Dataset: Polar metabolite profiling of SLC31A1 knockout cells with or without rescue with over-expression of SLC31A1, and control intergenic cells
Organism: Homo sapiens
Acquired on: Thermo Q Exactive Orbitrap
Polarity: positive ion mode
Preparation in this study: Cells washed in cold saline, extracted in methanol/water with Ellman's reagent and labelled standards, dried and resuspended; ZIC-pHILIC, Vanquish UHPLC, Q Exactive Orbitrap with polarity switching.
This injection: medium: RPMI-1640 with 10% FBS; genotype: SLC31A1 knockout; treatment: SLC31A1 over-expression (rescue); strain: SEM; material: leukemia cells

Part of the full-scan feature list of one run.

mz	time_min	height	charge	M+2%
814.688	5.76	2.1e5	-	-
299.135	5.78	1.3e6	-	-
185.165	5.78	1.3e6	-	-
704.579	5.78	3.5e5	-	-
706.538	5.78	3.4e5	-	-
774.637	5.78	3.1e5	-	-
284.099	5.81	3.4e5	-	-
220.149	5.81	2.7e5	-	-
193.155	5.81	2.2e5	-	-
154.050	5.81	2.1e5	-	-
74.060	5.81	2.1e5	-	-
229.155	5.84	9.7e5	-	-
126.102	5.84	8.5e5	-	-
128.082	5.84	6.0e5	-	-
199.126	5.84	2.8e5	-	-
112.112	5.84	2.2e5	-	-
119.083	5.86	1.4e6	-	-
734.569	5.86	7.4e5	-	-
168.090	5.86	5.2e5	-	-
746.570	5.86	4.9e5	-	-
158.045	5.86	4.7e5	-	-
221.649	5.86	3.5e5	-	-
813.685	5.86	3.3e5	-	-
814.632	5.86	3.1e5	-	-
198.113	5.86	2.3e5	-	-
118.081	5.89	2.2e6	-	-
245.150	5.89	1.5e6	-	-
100.076	5.89	1.4e6	-	-
127.061	5.89	1.3e6	-	-
427.255	5.89	1.3e6	-	-
130.086	5.89	9.9e5	-	-
345.202	5.89	8.5e5	-	-
116.071	5.89	8.5e5	-	-
225.085	5.89	5.7e5	-	-
118.070	5.89	5.5e5	-	-
134.081	5.89	5.1e5	-	-
354.337	5.89	3.8e5	-	-
300.121	5.89	3.5e5	-	-
145.049	5.89	2.8e5	-	-
460.294	5.89	2.5e5	-	-
